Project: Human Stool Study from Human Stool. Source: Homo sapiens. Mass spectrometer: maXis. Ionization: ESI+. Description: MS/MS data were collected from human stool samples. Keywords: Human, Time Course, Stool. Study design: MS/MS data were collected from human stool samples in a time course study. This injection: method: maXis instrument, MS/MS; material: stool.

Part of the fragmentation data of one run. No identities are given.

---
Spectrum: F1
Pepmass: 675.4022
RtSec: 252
data:
  129.1094: 10
  133.0881: 17
  133.1096: 11
  134.0743: 12
  137.0632: 12
  155.0764: 16
  164.0767: 35
  177.1165: 29
  181.0525: 10
  182.0871: 36
  196.1020: 10
  216.1467: 13
  229.1624: 10
  305.1717: 13
  314.1812: 11
  322.1164: 12
  347.1662: 16
  348.1749: 14
  369.0981: 10
  452.2783: 11
  673.2953: 15
  673.3638: 100

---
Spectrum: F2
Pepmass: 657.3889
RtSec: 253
data:
  130.0923: 2
  135.0499: 1
  136.0824: 1
  164.0749: 3
  177.1124: 1
  180.1056: 1
  182.0855: 4
  192.1038: 1
  200.1388: 1
  229.1171: 1
  229.1574: 1
  230.1389: 1
  242.1514: 1
  243.1432: 1
  284.1437: 1
  331.1758: 1
  412.2386: 1
  470.1732: 1
  641.2962: 1
  654.3584: 2
  655.3718: 2
  657.3900: 100

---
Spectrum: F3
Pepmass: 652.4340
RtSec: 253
data:
  129.1082: 12
  131.0748: 13
  133.0900: 100
  164.0753: 78
  165.0810: 15
  177.1168: 71
  182.0860: 90
  183.0905: 23
  187.1062: 13
  221.1406: 23
  265.1719: 13
  307.1725: 14
  309.1929: 15
  316.1635: 12
  331.1783: 25
  343.1746: 20
  347.1682: 16
  348.1900: 13
  635.4099: 27
  636.4041: 14
  650.2604: 14
  652.4283: 19

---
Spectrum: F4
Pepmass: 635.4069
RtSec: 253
data:
  133.0899: 90
  136.0786: 54
  164.0761: 91
  166.0921: 46
  177.1137: 46
  180.1033: 39
  182.0893: 85
  183.0911: 43
  213.1311: 48
  221.1465: 39
  247.1233: 38
  283.1515: 63
  291.1788: 59
  292.1850: 38
  309.1905: 91
  311.1529: 65
  315.1436: 100
  329.1557: 40
  448.2279: 49
  452.2335: 70
  453.2275: 68
  633.2794: 49

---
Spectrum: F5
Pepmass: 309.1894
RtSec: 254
data:
  96.0459: 43
  114.0719: 29
  120.0840: 25
  123.0480: 59
  126.0948: 79
  130.0678: 21
  134.1010: 23
  136.0797: 31
  138.0949: 38
  152.0773: 21
  159.0864: 30
  164.0756: 28
  166.0916: 100
  168.1072: 23
  180.1055: 30
  194.0975: 22
  204.1075: 23
  209.1119: 45
  209.1318: 33
  250.1267: 21
  261.1093: 42
  291.1807: 58

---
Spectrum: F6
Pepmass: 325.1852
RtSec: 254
data:
  126.0959: 4
  136.0795: 61
  137.0818: 8
  164.0752: 100
  165.0782: 11
  180.1046: 3
  182.0863: 17
  183.0905: 2

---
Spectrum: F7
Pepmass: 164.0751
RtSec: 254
data:
  107.0897: 15
  108.0814: 14
  108.9469: 12
  122.0628: 12
  136.0791: 100
  137.0821: 17
  138.1534: 5
  143.0819: 12
  144.0775: 15
  147.0585: 12
  148.9860: 15
  162.0544: 11

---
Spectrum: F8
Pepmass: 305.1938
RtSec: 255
data:
  108.0835: 25
  120.0865: 50
  130.0493: 20
  136.0799: 41
  138.0944: 27
  148.0751: 19
  150.0601: 20
  160.0723: 22
  164.0778: 40
  166.0940: 25
  174.0640: 31
  180.1072: 100
  181.1122: 34
  190.1143: 20
  206.1615: 21
  228.1159: 24
  233.0703: 29
  241.1432: 20
  243.1172: 40
  244.1234: 38
  261.1148: 27
  303.1435: 27

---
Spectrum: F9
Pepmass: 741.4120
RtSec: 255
data:
  155.0733: 1
  164.0729: 1
  182.0843: 1
  230.1199: 1
  721.4337: 1
  741.4114: 100

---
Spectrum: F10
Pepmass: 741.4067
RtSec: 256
data:
  133.0891: 1
  177.1135: 1
  741.4064: 100

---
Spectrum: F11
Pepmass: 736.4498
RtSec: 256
data:
  99.0470: 14
  111.0460: 17
  125.0624: 12
  131.0729: 10
  133.0889: 100
  134.0921: 9
  137.0616: 10
  155.0726: 50
  173.0838: 17
  175.0995: 9
  177.1155: 55
  199.1008: 13
  221.1432: 18
  239.1553: 10
  243.1276: 9
  261.1375: 12
  287.1548: 13
  305.1667: 10
  349.1940: 11
  719.4227: 48
  720.4230: 22
  736.4509: 22

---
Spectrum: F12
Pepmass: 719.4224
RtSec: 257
data:
  99.0462: 24
  100.0502: 12
  111.0460: 24
  125.0616: 24
  131.0731: 17
  133.0892: 100
  155.0728: 76
  173.0851: 17
  175.0990: 18
  177.1151: 57
  199.1010: 12
  221.1406: 12
  229.1226: 12
  231.1186: 13
  243.1272: 15
  244.1348: 29
  287.1498: 18
  305.1605: 15
  331.1830: 12
  341.1910: 59
  342.1872: 15
  717.3893: 23

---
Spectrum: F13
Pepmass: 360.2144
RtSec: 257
data:
  99.0470: 58
  100.0511: 32
  111.0472: 41
  125.0614: 66
  131.0715: 42
  133.0878: 100
  155.0741: 91
  159.0972: 33
  173.0957: 42
  177.1174: 47
  180.1084: 45
  188.1156: 37
  195.0728: 33
  217.1011: 39
  227.1317: 34
  245.1310: 37
  251.0765: 37
  256.0956: 36
  298.1028: 34
  337.1755: 48
  358.1667: 38
  358.2088: 35

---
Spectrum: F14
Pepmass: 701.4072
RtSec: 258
data:
  133.0867: 1
  177.1175: 1
  180.1029: 1
  250.1577: 1
  338.1942: 1
  698.3765: 2
  699.3882: 1
  701.4071: 100

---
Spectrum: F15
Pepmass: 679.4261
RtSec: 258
data:
  120.0839: 6
  133.0879: 61
  136.0787: 7
  164.0718: 13
  177.1135: 36
  180.1046: 6
  181.0536: 7
  182.0828: 9
  185.1681: 5
  221.1425: 11
  309.1956: 6
  322.1356: 5
  343.1716: 100
  343.2187: 8
  344.1748: 17
  353.2482: 5
  370.1570: 6
  378.1786: 5
  492.1885: 7
  510.2404: 7
  511.2416: 15
  677.3317: 7

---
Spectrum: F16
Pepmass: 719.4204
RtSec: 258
data:
  99.0443: 14
  133.0873: 42
  155.0724: 33
  169.1381: 21
  173.0844: 21
  199.0964: 30
  202.0680: 16
  211.1125: 13
  221.1376: 17
  227.1812: 15
  239.0800: 14
  243.1353: 14
  244.1345: 27
  245.1305: 14
  279.0633: 13
  294.1945: 15
  341.1896: 88
  351.1804: 21
  404.1735: 15
  417.2095: 13
  701.1955: 14
  717.3797: 100

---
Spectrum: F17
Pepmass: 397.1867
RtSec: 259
data:
  117.0723: 4
  118.0683: 17
  130.0684: 3
  131.0757: 4
  144.0842: 6
  146.1002: 4
  162.0955: 3
  164.0744: 17
  190.0908: 69
  191.0936: 8
  235.1127: 3
  351.1801: 100
  352.1824: 20
  353.1858: 4
  397.1862: 6

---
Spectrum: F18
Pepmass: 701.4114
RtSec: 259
data:
  110.0797: 1
  133.0890: 2
  180.1053: 2
  197.0948: 1
  215.1472: 1
  244.1016: 2
  250.1622: 3
  251.1652: 1
  279.1078: 1
  338.1959: 1
  344.1687: 1
  355.1982: 1
  369.2319: 1
  397.1852: 2
  398.1996: 1
  426.1784: 1
  621.2679: 1
  697.3605: 1
  698.3863: 4
  699.2844: 1
  699.3762: 2
  701.4120: 100

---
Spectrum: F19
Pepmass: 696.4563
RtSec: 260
data:
  110.0743: 11
  133.0887: 100
  175.1007: 16
  177.1157: 65
  180.1063: 10
  212.1380: 11
  221.1444: 14
  237.1312: 11
  265.1670: 13
  301.1560: 13
  309.1937: 12
  341.0952: 9
  347.1916: 18
  352.2015: 9
  358.1555: 10
  373.1447: 16
  397.1876: 10
  679.4207: 30
  680.4434: 20
  693.3275: 12
  694.3243: 10
  696.4581: 24

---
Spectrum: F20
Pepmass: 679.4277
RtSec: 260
data:
  133.0904: 27
  140.0689: 9
  147.0422: 9
  164.0728: 14
  167.0797: 9
  177.1177: 21
  180.1050: 15
  181.0488: 10
  210.1174: 9
  297.7528: 12
  303.1807: 13
  328.1137: 11
  331.1947: 9
  343.1721: 100
  344.1766: 29
  347.1945: 15
  397.1850: 11
  451.1706: 9
  510.2424: 15
  511.2400: 9
  677.2820: 10
  677.3284: 12

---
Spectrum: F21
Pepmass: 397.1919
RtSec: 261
data:
  91.0579: 2
  117.0734: 7
  118.0697: 25
  130.0692: 6
  131.0768: 7
  132.0838: 3
  144.0853: 10
  146.1005: 6
  162.0966: 5
  164.0757: 19
  190.0932: 100
  191.0954: 12
  235.1146: 3
  351.1840: 100
  352.1849: 23
  353.1868: 4
  397.1881: 6

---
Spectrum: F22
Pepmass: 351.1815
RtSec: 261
data:
  118.0684: 8
  126.0913: 11
  132.0834: 8
  134.0968: 9
  136.0802: 25
  137.0888: 10
  148.0612: 7
  164.1109: 7
  180.1022: 7
  183.1288: 8
  190.0947: 9
  194.1533: 9
  196.1026: 100
  197.1065: 8
  201.1586: 8
  203.0937: 7
  209.1376: 10
  220.0676: 7
  235.1119: 8
  250.1623: 7
  263.1302: 7
  334.2124: 11

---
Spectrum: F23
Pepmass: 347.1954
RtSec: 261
data:
  136.0778: 9
  137.0622: 11
  147.0485: 100
  148.0523: 12
  161.0630: 19
  164.0743: 8
  180.1053: 16
  181.1042: 8
  183.0863: 9
  185.1001: 10
  197.0961: 7
  233.1020: 8
  237.1305: 8
  239.1193: 10
  249.1324: 9
  251.1131: 8
  253.0925: 8
  266.1427: 7
  277.0953: 13
  329.1811: 8
  345.1758: 8
  347.1974: 28

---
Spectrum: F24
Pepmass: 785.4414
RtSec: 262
data:
  133.0905: 1
  177.1186: 1
  397.1882: 1
  785.4419: 100

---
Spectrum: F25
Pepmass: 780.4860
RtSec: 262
data:
  99.0475: 12
  111.0476: 14
  131.0743: 11
  133.0898: 100
  134.0934: 8
  155.0753: 44
  173.0857: 12
  175.1023: 17
  177.1173: 55
  195.1296: 8
  199.1017: 14
  217.1143: 9
  221.1452: 13
  243.1308: 11
  261.1410: 12
  265.1715: 9
  287.1589: 11
  305.1705: 12
  375.2152: 10
  763.4594: 33
  764.4590: 18
  780.4866: 25

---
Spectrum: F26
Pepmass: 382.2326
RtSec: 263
data:
  99.0471: 99
  100.0560: 33
  111.0481: 100
  120.0827: 52
  122.0715: 28
  133.0904: 70
  137.0628: 35
  144.0827: 65
  155.0767: 58
  166.0941: 39
  175.0994: 43
  177.1158: 56
  178.0351: 30
  180.1120: 47
  182.1267: 25
  187.1240: 32
  199.1055: 25
  205.0874: 28
  220.0492: 28
  220.1019: 31
  238.0591: 38
  238.1100: 25

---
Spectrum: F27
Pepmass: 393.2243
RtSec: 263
data:
  99.0481: 3
  117.0730: 5
  118.0690: 20
  120.0836: 3
  130.0688: 6
  131.0769: 8
  132.0846: 3
  133.0917: 4
  144.0856: 11
  146.1007: 6
  162.0962: 7
  164.0758: 15
  190.0921: 80
  235.1145: 4
  247.1154: 3
  305.1651: 4
  331.1837: 3
  347.1809: 4
  351.1826: 100
  375.2057: 3
  391.2059: 4
  393.2198: 4

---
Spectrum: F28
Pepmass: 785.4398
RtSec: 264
data:
  133.0922: 1
  134.0957: 1
  136.0819: 1
  155.0748: 1
  156.0792: 1
  168.1090: 1
  177.1171: 1
  180.1078: 1
  229.1614: 1
  243.1329: 1
  244.1246: 1
  266.1197: 1
  289.1729: 1
  351.1828: 1
  397.1762: 1
  569.2595: 1
  657.3972: 1
  765.4480: 1
  783.2672: 1
  783.3122: 1
  783.3258: 1
  785.4415: 100

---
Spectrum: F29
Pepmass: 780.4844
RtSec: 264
data:
  99.0474: 23
  111.0483: 20
  117.0959: 12
  131.0728: 24
  133.0897: 100
  134.0951: 11
  155.0751: 49
  157.0918: 11
  173.0858: 24
  175.1036: 18
  177.1170: 64
  180.1075: 19
  217.1154: 15
  221.1474: 23
  239.1575: 10
  261.1381: 11
  265.1688: 11
  287.1562: 22
  481.2740: 11
  763.4570: 55
  764.4581: 25
  780.4914: 23

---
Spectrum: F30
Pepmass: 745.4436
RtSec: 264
data:
  133.0900: 2
  136.0766: 1
  177.1158: 1
  180.1059: 1
  181.0570: 1
  194.1224: 1
  387.0852: 1
  397.1855: 1
  415.1859: 1
  741.4042: 2
  742.4143: 3
  742.5017: 1
  743.4163: 3
  745.4451: 100

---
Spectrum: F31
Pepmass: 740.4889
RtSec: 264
data:
  131.0742: 6
  133.0903: 100
  134.0928: 7
  175.1022: 8
  177.1167: 53
  178.1189: 5
  179.1373: 3
  180.1059: 7
  219.1317: 6
  221.1447: 14
  222.1504: 3
  223.1566: 3
  265.1717: 8
  309.2011: 4
  313.0900: 4
  351.1773: 4
  353.2231: 5
  395.1549: 3
  704.2922: 3
  723.4665: 22
  724.4598: 7
  740.4849: 22

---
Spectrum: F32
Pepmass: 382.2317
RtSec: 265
data:
  99.0467: 80
  119.0853: 55
  122.1025: 59
  133.0894: 88
  145.0706: 52
  155.0758: 57
  161.0666: 50
  174.0783: 73
  177.1218: 72
  178.0930: 58
  183.0831: 54
  196.0904: 69
  215.1049: 53
  218.1108: 68
  233.0783: 100
  238.0600: 57
  238.1150: 79
  239.1149: 51
  240.1164: 66
  251.0906: 91
  359.2017: 69
  380.1865: 55

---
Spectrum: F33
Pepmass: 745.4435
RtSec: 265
data:
  133.0881: 2
  151.0433: 1
  172.0799: 1
  177.1195: 2
  179.1218: 1
  180.1074: 2
  211.1226: 1
  220.1014: 1
  229.1597: 1
  265.0803: 1
  291.1911: 1
  318.1931: 1
  396.1385: 1
  421.1893: 1
  490.2313: 1
  536.2375: 1
  567.3077: 1
  741.4102: 1
  741.5078: 1
  742.4145: 4
  743.4162: 2
  745.4432: 100

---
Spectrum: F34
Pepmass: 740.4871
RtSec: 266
data:
  120.0824: 9
  131.0748: 18
  133.0900: 100
  134.0930: 10
  177.1158: 60
  180.1067: 22
  221.1423: 16
  283.1472: 8
  294.1258: 8
  309.2012: 14
  347.1866: 8
  351.1762: 11
  409.2044: 8
  433.1775: 8
  452.1978: 9
  470.2782: 8
  509.2285: 11
  512.2719: 8
  535.1982: 8
  723.4700: 20
  738.2859: 11
  740.4826: 22

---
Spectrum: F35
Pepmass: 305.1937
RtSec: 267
data:
  94.0688: 7
  108.0826: 10
  120.0836: 15
  121.0938: 7
  124.0790: 10
  126.0923: 6
  138.0967: 16
  162.0924: 16
  163.0925: 5
  166.0905: 7
  180.1059: 100
  181.1118: 15
  202.0922: 5
  209.1351: 6
  217.1313: 5
  219.1142: 6
  229.0925: 5
  233.0822: 6
  245.1694: 5
  257.1238: 6
  260.0938: 7
  286.1146: 7

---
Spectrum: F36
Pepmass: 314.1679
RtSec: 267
data:
  120.0834: 13
  126.0949: 100
  156.0729: 18
  185.1114: 19
  186.1116: 15
  194.1217: 23
  195.1053: 18
  196.1364: 22
  208.0957: 16
  208.1392: 26
  211.0804: 51
  213.1426: 19
  214.1503: 14
  224.1326: 14
  236.1348: 51
  250.1498: 23
  253.0938: 39
  259.0729: 14
  267.1091: 14
  277.0886: 30
  278.1404: 20
  295.1084: 14

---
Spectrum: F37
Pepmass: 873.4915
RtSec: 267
data:
  126.0572: 5
  136.0799: 5
  137.0851: 5
  147.0800: 5
  152.0757: 5
  173.1229: 5
  180.1054: 5
  181.0567: 7
  229.1640: 6
  291.1670: 5
  300.1902: 4
  313.1181: 5
  328.0650: 4
  352.1646: 4
  371.1435: 6
  376.2020: 5
  419.1381: 4
  484.2308: 6
  563.2057: 4
  759.2429: 4
  774.3116: 4
  873.4941: 100

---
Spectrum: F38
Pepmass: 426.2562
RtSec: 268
data:
  99.0452: 38
  133.0891: 57
  144.0838: 39
  152.0678: 40
  155.0756: 54
  180.1050: 64
  181.1112: 36
  182.1254: 36
  185.1292: 37
  210.1199: 37
  217.1123: 36
  245.0875: 37
  287.1537: 37
  303.1472: 52
  305.1671: 37
  332.1914: 35
  349.1905: 47
  391.2079: 100
  393.2157: 72
  423.2183: 59
  423.7249: 71
  424.2260: 44

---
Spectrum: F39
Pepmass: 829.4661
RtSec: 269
data:
  133.0883: 1
  134.0939: 1
  155.0727: 1
  177.1178: 1
  808.4883: 1
  825.5128: 1
  829.4662: 100

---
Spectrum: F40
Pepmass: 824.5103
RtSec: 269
data:
  99.0472: 9
  111.0477: 11
  125.0634: 8
  129.0576: 8
  131.0732: 10
  133.0900: 100
  134.0930: 9
  155.0744: 29
  173.0852: 11
  175.1012: 12
  177.1167: 58
  199.1027: 10
  219.1275: 8
  221.1444: 12
  243.1311: 11
  261.1387: 9
  283.1819: 8
  287.1562: 8
  331.1845: 8
  807.4843: 27
  808.4857: 10
  824.5092: 30

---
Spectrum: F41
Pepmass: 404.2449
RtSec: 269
data:
  99.0463: 43
  111.0479: 41
  122.0678: 47
  133.0877: 68
  144.0827: 39
  149.0695: 21
  155.0731: 45
  166.0932: 44
  177.1201: 44
  180.1071: 100
  199.0989: 18
  206.0839: 18
  214.0993: 22
  217.1055: 19
  221.1385: 20
  225.0762: 18
  233.0749: 23
  243.1312: 22
  251.0897: 18
  277.1010: 20
  321.1331: 20
  402.1959: 20

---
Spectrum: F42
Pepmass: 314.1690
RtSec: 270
data:
  120.0835: 10
  126.0949: 100
  127.0969: 17
  138.0685: 9
  156.0823: 9
  162.0564: 9
  164.0761: 10
  166.1284: 8
  171.0655: 9
  181.0712: 8
  194.1198: 26
  196.1386: 46
  205.0560: 9
  208.1387: 25
  224.1356: 10
  232.1399: 10
  236.1340: 42
  237.1377: 8
  250.1490: 31
  253.1370: 8
  254.1414: 8
  278.1420: 10

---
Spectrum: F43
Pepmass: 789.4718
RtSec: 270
data:
  133.0911: 1
  134.0962: 1
  155.0770: 1
  156.0811: 1
  169.0703: 1
  175.1063: 1
  177.1193: 1
  178.1140: 1
  180.1065: 2
  182.0878: 1
  202.0915: 1
  215.1373: 1
  238.1151: 1
  242.1500: 1
  425.2035: 1
  516.1075: 1
  595.2402: 1
  785.4408: 2
  785.5155: 1
  786.4486: 6
  787.4427: 4
  789.4724: 100

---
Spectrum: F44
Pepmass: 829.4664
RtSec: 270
data:
  133.0908: 3
  136.0850: 1
  156.0792: 1
  177.1157: 1
  180.1057: 3
  181.0538: 2
  182.0846: 2
  199.1086: 1
  247.1602: 1
  293.1906: 1
  314.1595: 1
  315.1423: 1
  331.0931: 1
  389.1241: 1
  397.1815: 1
  476.2571: 2
  526.2498: 1
  778.8342: 1
  808.4722: 1
  826.3007: 1
  827.3867: 2
  829.4686: 100

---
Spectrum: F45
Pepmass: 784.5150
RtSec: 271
data:
  111.0464: 10
  133.0893: 100
  134.0961: 13
  136.0791: 7
  166.0833: 7
  175.1020: 20
  177.1176: 79
  178.1200: 11
  181.0582: 7
  182.0850: 11
  221.1445: 19
  222.1466: 9
  265.1704: 7
  305.1979: 7
  309.1961: 14
  345.1168: 8
  397.2578: 7
  398.2641: 7
  485.2969: 8
  767.4977: 26
  768.4842: 9
  784.5061: 34

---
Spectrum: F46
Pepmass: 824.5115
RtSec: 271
data:
  133.0895: 100
  155.0764: 41
  164.0746: 26
  173.0852: 14
  175.0992: 20
  177.1156: 50
  180.1082: 16
  182.0851: 27
  199.1036: 23
  219.1222: 18
  221.1435: 16
  243.1314: 15
  244.1344: 24
  305.1972: 19
  331.0907: 14
  371.2470: 13
  437.2454: 15
  463.2574: 14
  485.2706: 14
  660.2434: 15
  807.4809: 44
  824.5106: 33

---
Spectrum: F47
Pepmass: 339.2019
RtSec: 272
data:
  122.0618: 3
  126.0949: 4
  136.0800: 51
  137.0823: 4
  164.0753: 100
  165.0783: 10
  180.1063: 2
  182.0861: 19

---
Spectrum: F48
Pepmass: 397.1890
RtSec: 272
data:
  117.0721: 10
  118.0677: 13
  131.0786: 8
  144.0851: 6
  146.1010: 7
  164.0765: 20
  176.1097: 7
  180.1096: 8
  182.0794: 8
  190.0915: 97
  191.0961: 15
  195.0926: 6
  272.1367: 63
  273.1361: 14
  274.1401: 7
  295.1527: 13
  300.0948: 6
  340.2021: 5
  351.1814: 100
  352.1852: 26
  395.2071: 20
  397.1884: 6

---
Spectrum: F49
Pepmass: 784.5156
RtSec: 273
data:
  131.0721: 16
  133.0900: 70
  141.0688: 40
  157.0968: 16
  164.0798: 17
  177.1165: 40
  180.1069: 100
  181.1087: 21
  182.0870: 22
  201.1292: 15
  221.1409: 28
  229.1623: 21
  245.1944: 22
  305.1962: 36
  306.1964: 21
  307.1658: 15
  391.1402: 17
  444.2078: 19
  577.2940: 24
  696.3505: 15
  767.4541: 17
  784.5104: 22

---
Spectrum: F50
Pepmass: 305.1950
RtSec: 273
data:
  95.0877: 3
  108.0837: 15
  110.1013: 3
  120.0841: 16
  121.0912: 11
  122.0988: 4
  124.0786: 18
  134.1013: 2
  138.0946: 20
  148.0804: 4
  162.0955: 10
  166.0908: 15
  167.0955: 5
  168.1062: 3
  180.1071: 100
  181.1104: 9
  182.1137: 4
  189.0518: 3
  200.1496: 2
  217.1737: 3
  245.1712: 18
  246.1763: 3

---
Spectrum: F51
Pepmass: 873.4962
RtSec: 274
data:
  133.0911: 2
  155.0710: 1
  177.1186: 2
  178.1219: 1
  180.1084: 1
  182.0893: 1
  305.1908: 1
  309.2020: 1
  852.5218: 1
  869.5471: 1
  870.5517: 1
  873.4946: 100

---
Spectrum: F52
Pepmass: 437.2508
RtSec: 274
data:
  99.0484: 56
  111.0470: 39
  122.0675: 26
  133.0907: 100
  144.0836: 31
  155.0771: 19
  177.1175: 38
  180.1077: 34
  246.1207: 20
  261.1346: 29
  303.1473: 36
  305.1649: 37
  312.1596: 21
  347.1799: 52
  349.1944: 32
  375.2061: 34
  391.2061: 65
  393.2194: 62
  419.2377: 24
  420.2358: 28
  435.2315: 78
  437.2495: 58

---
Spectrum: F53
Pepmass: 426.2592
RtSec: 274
data:
  99.0476: 73
  100.0531: 45
  109.0682: 22
  111.0478: 52
  120.0861: 19
  122.0687: 50
  125.0649: 34
  132.0785: 18
  133.0895: 100
  137.0626: 23
  144.0816: 36
  155.0755: 60
  156.0793: 29
  173.0874: 27
  177.1168: 25
  180.1081: 56
  181.1048: 19
  283.1864: 18
  302.0265: 25
  303.1818: 32
  424.2022: 25
  424.2682: 24

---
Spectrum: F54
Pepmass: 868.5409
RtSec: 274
data:
  99.0463: 12
  111.0483: 17
  131.0747: 14
  133.0896: 100
  134.0928: 8
  137.0636: 11
  155.0734: 44
  173.0861: 11
  175.1013: 8
  177.1175: 62
  199.1015: 16
  217.1130: 8
  219.1289: 8
  221.1456: 15
  239.1566: 8
  261.1442: 11
  287.1557: 11
  305.1709: 8
  851.5103: 34
  852.5139: 18
  853.5079: 7
  868.5411: 44

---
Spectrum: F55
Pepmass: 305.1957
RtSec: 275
data:
  95.0898: 4
  106.0696: 2
  108.0843: 17
  110.0998: 3
  120.0846: 15
  121.0920: 10
  122.0984: 5
  124.0794: 18
  138.0950: 20
  162.0956: 9
  166.0904: 17
  167.0989: 7
  168.1059: 2
  180.1071: 100
  181.1108: 14
  200.1469: 2
  217.1782: 3
  231.1331: 2
  245.1721: 19
  246.1733: 4

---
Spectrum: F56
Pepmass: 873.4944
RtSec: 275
data:
  129.0687: 1
  133.0900: 3
  134.0940: 1
  155.0734: 1
  164.1212: 1
  166.0927: 1
  177.1173: 2
  180.1070: 2
  181.1084: 1
  205.1091: 1
  221.1425: 1
  243.1263: 1
  305.1944: 2
  306.2018: 1
  326.1933: 1
  329.1777: 1
  397.2019: 1
  466.2544: 1
  520.2414: 1
  548.2800: 1
  871.5408: 1
  873.4974: 100

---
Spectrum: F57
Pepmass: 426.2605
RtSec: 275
data:
  122.0662: 47
  133.0884: 65
  134.0919: 34
  137.0621: 37
  144.0828: 66
  155.0749: 69
  157.1406: 39
  166.0914: 63
  177.1164: 91
  178.0969: 37
  180.1058: 100
  189.0480: 82
  207.0609: 67
  210.1206: 64
  218.1095: 50
  221.1439: 36
  233.0715: 41
  277.1044: 51
  302.0310: 95
  304.0283: 79
  321.1332: 36
  403.2271: 61

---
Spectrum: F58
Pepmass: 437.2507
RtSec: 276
data:
  120.0844: 29
  144.0848: 22
  148.0407: 25
  155.0723: 23
  166.0901: 32
  173.0897: 23
  180.1072: 100
  191.0827: 27
  199.1833: 24
  204.1111: 41
  209.1388: 24
  295.1542: 23
  299.1862: 22
  312.1522: 22
  347.1803: 22
  349.1910: 25
  393.2214: 41
  419.2421: 23
  421.2203: 27
  422.2354: 24
  435.2372: 67
  437.2508: 39

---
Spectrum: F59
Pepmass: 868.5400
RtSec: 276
data:
  99.0459: 20
  111.0470: 41
  117.0920: 14
  120.0824: 17
  129.0622: 13
  131.0735: 17
  133.0895: 100
  155.0737: 51
  168.1081: 13
  173.0856: 25
  175.0996: 15
  177.1177: 66
  180.1085: 25
  217.1119: 17
  229.1593: 15
  287.1577: 29
  305.1996: 21
  306.2315: 12
  331.1903: 13
  851.5065: 27
  852.5234: 33
  868.5400: 45

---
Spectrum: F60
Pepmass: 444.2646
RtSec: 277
data:
  126.0959: 6
  134.0638: 9
  136.0802: 5
  141.0710: 6
  150.0591: 7
  152.0752: 23
  154.0900: 5
  166.0907: 11
  168.1071: 10
  180.1071: 14
  227.1244: 8
  228.1333: 8
  229.1411: 14
  241.1399: 10
  283.1524: 9
  293.1952: 5
  299.1502: 5
  301.1650: 100
  302.1682: 21
  317.1598: 10
  426.2490: 7
  444.2632: 19
